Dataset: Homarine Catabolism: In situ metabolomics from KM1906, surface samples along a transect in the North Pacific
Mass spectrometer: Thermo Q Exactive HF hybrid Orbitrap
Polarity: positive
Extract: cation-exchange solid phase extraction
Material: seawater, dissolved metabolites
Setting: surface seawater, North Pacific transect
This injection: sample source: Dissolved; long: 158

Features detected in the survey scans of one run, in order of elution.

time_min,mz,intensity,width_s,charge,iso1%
9.90,420.332,2.2e4,75,-,-
9.90,89.080,2.1e4,68,-,-
9.90,227.547,1.9e4,30,-,-
9.90,126.066,1.8e4,50,-,-
9.93,146.118,7.9e4,18,-,-
9.93,181.123,2.2e4,55,-,-
9.93,141.984,1.6e4,49,-,-
9.95,178.108,6.9e4,24,-,-
9.95,166.975,2.5e4,45,-,-
9.95,124.041,2.4e4,18,-,-
9.95,230.065,1.8e4,27,-,-
9.95,198.149,1.7e4,47,-,-
9.95,226.035,1.7e4,28,-,-
9.95,436.343,1.6e4,27,-,-
9.95,217.118,1.6e4,15,-,-
9.95,73.085,1.6e4,24,-,-
9.95,222.950,1.6e4,12,-,-
9.97,256.059,2.6e4,56,-,-
9.97,273.145,2.1e4,23,-,-
9.97,234.134,1.8e4,23,-,-
9.97,209.092,1.7e4,9,-,-
9.97,552.872,1.6e4,9,-,-
9.98,175.108,2.4e4,32,-,-
9.98,131.082,2.0e4,14,-,-
9.98,193.095,1.8e4,46,-,-
9.98,210.930,1.8e4,104,-,-
9.98,201.087,1.5e4,9,-,-
10.00,107.967,3.8e4,107,-,-
10.00,224.113,1.9e4,25,-,-
10.00,170.154,1.7e4,28,-,-
10.01,162.985,2.6e4,165,-,-
10.01,164.092,1.7e4,7,-,-
10.03,335.979,3.9e4,119,-,-
10.03,357.099,1.7e4,17,-,-
10.03,152.128,1.6e4,21,-,-
10.04,239.026,5.0e4,18,-,-
10.04,114.067,1.7e4,21,-,-
10.04,186.186,1.6e4,6,-,-
10.04,165.058,1.6e4,9,-,-
10.04,249.961,1.6e4,25,-,-
10.06,102.055,2.5e4,15,-,-
10.06,128.144,1.7e4,19,-,-
10.06,140.144,1.6e4,42,-,-
10.09,152.046,1.0e5,15,-,-
10.09,188.027,2.7e4,32,-,-
10.09,228.123,2.3e4,24,-,-
10.09,198.950,1.7e4,17,-,-
10.09,340.349,1.6e4,75,-,-
10.11,143.045,6.2e4,15,-,-
10.11,188.035,2.0e4,15,-,-
10.11,124.100,1.6e4,7,-,-
10.12,212.033,4.2e4,53,-,-
10.12,253.029,3.7e4,13,-,-
10.12,188.092,2.1e4,15,-,-
10.12,402.885,1.9e4,33,-,-
10.12,319.000,1.7e4,8,-,-
10.14,237.153,4.1e4,11,-,-
10.14,196.061,2.9e4,16,-,-
10.14,400.974,2.7e4,12,-,-
10.14,257.037,2.7e4,15,-,-
10.14,357.880,2.0e4,144,-,-
10.14,422.956,2.0e4,13,-,-
10.14,256.166,1.9e4,49,-,-
10.14,248.046,1.9e4,7,-,-
10.14,314.147,1.6e4,20,-,-
10.14,396.395,1.6e4,23,-,-
10.15,171.068,5.3e4,16,-,-
10.15,166.054,5.1e4,17,-,-
10.15,304.248,1.7e4,30,-,-
10.15,229.118,1.6e4,23,-,-
10.15,153.091,1.6e4,10,-,-
10.18,195.077,1.7e4,13,-,-
10.20,124.041,2.3e4,27,-,-
10.20,243.109,2.2e4,18,-,-
10.20,187.127,1.8e4,43,-,-
10.20,200.103,1.7e4,9,-,-
10.25,253.006,3.1e4,15,-,-
10.25,210.076,1.5e4,12,-,-
10.26,154.050,3.6e4,15,-,-
10.26,315.301,2.4e4,114,-,-
10.26,290.035,2.1e4,56,-,-
10.26,343.154,1.8e4,8,-,-
10.26,317.018,1.6e4,15,-,-
10.28,147.077,2.5e4,22,-,-
10.28,393.054,2.2e4,17,-,-
10.28,261.144,1.6e4,36,-,-
10.28,487.080,1.6e4,11,-,-
10.28,552.872,1.6e4,11,-,-
10.29,291.069,3.0e4,26,-,-
10.29,299.067,2.6e4,16,-,-
10.29,117.066,2.0e4,52,-,-
10.29,151.112,1.8e4,17,-,-
10.29,95.019,1.7e4,23,-,-
10.31,291.965,2.2e4,17,-,-
10.31,176.140,1.9e4,11,-,-
10.31,155.107,1.6e4,30,-,-
10.33,315.984,2.2e4,17,-,-
10.34,356.989,1.6e4,8,-,-
10.34,680.481,1.6e4,8,-,-
10.36,156.991,3.8e4,163,-,-
10.36,159.077,3.3e4,19,-,-
10.36,134.019,1.7e4,8,-,-
10.37,155.118,1.9e4,57,-,-
10.37,350.994,1.8e4,13,-,-
10.37,196.976,1.7e4,39,-,-
10.39,156.052,3.0e4,15,-,-
10.40,279.903,3.1e4,62,-,-
10.40,173.129,1.9e4,23,-,-
10.40,106.053,1.7e4,8,-,-
10.40,130.134,1.7e4,32,-,-
10.42,162.076,3.6e4,18,-,-
10.42,297.974,3.1e4,14,-,-
10.44,140.144,1.6e4,33,-,-
10.45,369.135,1.6e4,16,-,-
10.47,134.081,5.9e4,19,-,-
10.47,384.359,1.7e4,44,-,-
10.47,366.373,1.7e4,12,-,-
10.48,203.103,3.4e4,35,-,-
10.48,316.189,3.2e4,150,-,-
10.48,186.186,1.8e4,40,-,-
10.48,154.059,1.7e4,12,-,-
10.50,151.112,1.6e4,6,-,-
10.51,360.852,2.1e4,44,-,-
10.51,230.065,1.9e4,25,-,-
10.51,198.185,1.7e4,61,-,-
10.51,343.154,1.7e4,10,-,-
10.51,219.936,1.6e4,34,-,-
10.53,176.128,3.3e4,17,-,-
10.53,314.887,2.3e4,57,-,-
10.53,197.009,2.0e4,36,-,-
10.53,179.011,1.8e4,34,-,-
10.53,294.877,1.7e4,53,-,-
10.53,191.128,1.6e4,11,-,-
10.55,95.025,1.0e5,336,-,-
10.55,214.984,2.7e4,122,-,-
10.55,188.103,2.2e4,17,-,-
10.55,420.332,1.8e4,38,-,-
10.56,200.092,2.0e4,19,-,-
10.56,334.090,1.7e4,20,-,-
10.58,280.900,3.5e4,44,-,-
10.58,126.053,3.3e4,59,-,-
10.58,229.118,1.9e4,19,-,-
10.58,227.549,1.9e4,85,-,-
10.58,147.040,1.9e4,8,-,-
10.58,128.107,1.8e4,30,-,-
10.59,367.095,9.4e4,188,-,-
10.59,356.881,7.9e4,151,-,-
10.59,164.092,5.5e4,18,-,-
10.59,163.937,2.8e4,17,-,-
10.59,416.848,2.4e4,151,-,-
10.59,129.957,2.3e4,69,-,-
10.59,411.057,2.1e4,59,-,-
10.59,174.088,2.0e4,19,-,-
10.59,146.093,1.8e4,46,-,-
10.61,300.885,8.3e4,152,-,-
10.61,141.955,5.6e4,20,-,-
10.61,176.092,5.6e4,56,-,-
10.61,438.830,2.2e4,55,-,-
10.61,322.867,1.9e4,61,-,-
10.61,222.950,1.8e4,120,-,-
10.61,164.971,1.7e4,32,-,-
10.61,189.124,1.6e4,13,-,-
10.62,187.127,1.7e4,42,-,-
10.62,158.986,1.7e4,63,-,-
10.64,121.076,2.2e4,82,-,-
10.64,395.920,2.0e4,54,-,-
10.64,140.126,1.7e4,65,-,-
10.64,374.854,1.6e4,24,-,-
10.65,120.066,6.4e4,21,-,-
10.65,267.003,5.1e4,14,-,-
10.65,211.072,1.9e4,19,-,-
10.65,106.053,1.9e4,21,-,-
10.65,318.897,1.8e4,50,-,-
10.65,153.077,1.7e4,19,-,-
10.65,357.099,1.7e4,51,-,-
10.67,245.021,5.4e4,12,-,-
10.67,291.994,1.7e4,10,-,-
10.67,301.885,1.6e4,8,-,-
10.69,223.038,4.2e4,17,-,-
10.69,216.097,2.4e4,10,-,-
10.69,212.986,1.6e4,12,-,-
10.70,358.877,2.0e4,55,-,-
10.70,164.030,1.9e4,14,-,-
10.70,347.145,1.6e4,12,-,-
10.72,300.977,3.8e4,48,-,-
10.72,200.968,2.7e4,88,-,-
10.72,163.033,1.7e4,46,-,-
10.72,304.900,1.6e4,14,-,-
10.72,180.982,1.6e4,18,-,-
10.73,252.144,9.5e4,18,1,13
10.73,240.065,2.8e4,17,-,-
10.75,479.864,1.7e4,12,-,-
10.76,95.019,1.7e4,7,-,-
10.76,251.985,1.7e4,38,-,-
10.76,153.091,1.6e4,52,-,-
10.78,298.909,2.4e4,32,-,-
10.78,258.917,2.0e4,50,-,-
10.78,259.951,1.9e4,30,-,-
10.83,422.870,2.4e4,74,-,-
10.84,131.082,2.0e4,24,-,-
